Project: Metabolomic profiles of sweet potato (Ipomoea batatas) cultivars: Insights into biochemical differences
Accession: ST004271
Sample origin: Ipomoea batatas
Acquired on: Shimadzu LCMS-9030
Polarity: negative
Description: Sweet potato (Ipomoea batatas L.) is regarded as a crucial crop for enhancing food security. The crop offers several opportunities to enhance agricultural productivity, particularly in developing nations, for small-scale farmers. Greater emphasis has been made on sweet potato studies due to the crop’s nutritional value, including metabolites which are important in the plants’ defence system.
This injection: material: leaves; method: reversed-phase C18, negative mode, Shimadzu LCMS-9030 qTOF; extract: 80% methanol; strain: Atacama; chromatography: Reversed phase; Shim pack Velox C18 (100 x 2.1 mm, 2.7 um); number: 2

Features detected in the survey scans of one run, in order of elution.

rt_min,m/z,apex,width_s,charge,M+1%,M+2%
4.07,505.1379,1.2e3,6,-,-,-
4.07,511.9703,9.9e2,3,-,-,-
4.07,921.2527,9.6e2,1,-,-,-
4.07,907.2358,3.9e3,4,1,46,-
4.07,779.3181,3.7e3,4,1,44,25
4.07,477.2344,2.0e3,6,-,-,-
4.07,609.2196,2.0e3,6,-,-,-
4.07,475.2560,1.8e3,7,-,-,-
4.07,551.2703,1.2e3,8,-,-,-
4.07,879.1695,1.0e3,3,-,-,-
4.08,314.9807,3.9e3,3,-,-,-
4.08,561.1259,3.3e3,5,1,38,-
4.08,604.1800,3.3e3,5,-,-,-
4.08,927.1613,2.5e3,6,-,-,-
4.08,462.9962,1.5e3,7,-,-,-
4.08,495.1515,1.5e3,5,-,-,-
4.08,557.2249,1.5e3,6,-,-,-
4.08,915.1532,1.3e3,5,-,-,-
4.08,480.2542,2.9e3,8,-,-,-
4.08,635.2362,2.6e3,8,-,-,-
4.08,661.1602,1.5e3,7,1,55,-
4.08,933.1200,1.3e3,5,-,-,-
4.08,539.1129,1.0e3,3,-,-,-
4.08,316.0545,2.2e3,6,-,-,-
4.08,453.1419,1.5e3,7,-,-,-
4.08,851.2068,1.1e3,3,-,-,-
4.09,765.2090,3.8e3,6,-,-,-
4.09,416.9908,2.4e3,6,-,-,-
4.09,859.1063,1.6e3,4,1,37,-
4.09,598.1083,1.3e3,7,-,-,-
4.09,457.1148,1.2e3,6,-,-,-
4.09,814.2331,1.0e3,3,-,-,-
4.09,387.1657,1.0e3,9,-,-,-
4.09,705.1477,2.6e3,14,-,-,-
4.09,499.2072,2.3e3,3,-,-,-
4.09,605.1815,2.0e3,6,-,-,-
4.09,869.1828,1.6e3,2,-,-,-
4.09,445.1148,1.4e3,6,-,-,-
4.09,639.1365,1.1e3,5,-,-,-
4.09,578.2000,1.1e3,4,-,-,-
4.09,921.2442,1.0e3,2,-,-,-
4.10,926.1570,2.6e3,5,-,-,-
4.10,317.9159,2.3e3,18,-,-,-
4.10,813.0066,1.7e3,4,1,42,-
4.10,741.2487,1.6e3,5,-,-,-
4.10,941.1508,1.5e3,4,-,-,-
4.10,683.2321,1.2e3,6,-,-,-
4.10,924.3624,1.2e3,2,-,-,-
4.10,369.1217,2.5e3,7,-,-,-
4.10,547.1958,2.4e3,8,-,-,-
4.10,513.2260,2.1e3,5,-,-,-
4.10,593.1961,1.6e3,6,-,-,-
4.10,641.2491,1.4e3,6,-,-,-
4.10,825.1741,1.2e3,7,-,-,-
4.10,830.1340,1.1e3,2,-,-,-
4.10,652.2189,1.1e3,5,-,-,-
4.10,475.1254,1.0e3,7,-,-,-
4.10,555.2086,2.3e3,3,-,-,-
4.10,813.2300,1.5e3,7,-,-,-
4.10,845.3836,1.3e3,5,-,-,-
4.10,671.1666,1.2e3,6,-,-,-
4.10,553.1705,1.2e3,4,-,-,-
4.10,430.1700,1.1e3,3,-,-,-
4.10,769.1998,9.9e2,4,-,-,-
4.11,433.2452,2.3e3,6,1,26,-
4.11,411.2033,2.3e3,5,-,-,-
4.11,249.0617,1.7e3,5,-,-,-
4.11,511.0566,1.5e3,5,-,-,-
4.11,431.0064,1.0e3,6,-,-,-
4.11,871.2132,9.6e2,3,-,-,-
4.11,845.2506,2.6e3,4,-,-,-
4.11,829.1296,1.8e3,4,-,-,-
4.11,663.2721,1.6e3,2,-,-,-
4.11,763.1526,1.3e3,7,-,-,-
4.11,928.1729,1.3e3,3,-,-,-
4.11,675.1947,1.2e3,6,-,-,-
4.11,727.2509,1.2e3,2,-,-,-
4.11,407.1842,1.2e3,5,-,-,-
4.11,736.1623,1.0e3,9,-,-,-
4.11,429.1702,2.7e3,6,-,-,-
4.11,479.1176,2.7e3,5,1,28,-
4.11,867.3315,2.2e3,4,1,51,-
4.11,418.2171,2.1e3,4,-,-,-
4.11,445.1520,2.0e3,5,-,-,-
4.11,923.3571,1.7e3,4,-,-,-
4.11,383.1737,1.2e3,5,-,-,-
4.11,875.2086,1.1e3,2,-,-,-
4.11,791.2296,1.0e3,3,-,-,-
4.11,501.1378,1.0e3,6,-,-,-
4.12,509.1075,3.9e3,5,1,28,-
4.12,435.1287,2.2e3,4,-,-,-
4.12,541.0989,1.8e3,5,-,-,-
4.12,533.2021,1.2e3,3,-,-,-
4.12,627.1805,1.1e3,4,-,-,-
4.12,636.2394,1.1e3,7,-,-,-
4.12,523.1842,1.1e3,6,-,-,-
4.12,578.2101,1.1e3,2,-,-,-
4.12,887.1949,1.0e3,2,-,-,-
4.12,437.1456,1.0e3,4,-,-,-
4.12,450.0563,3.8e3,4,2,48,-
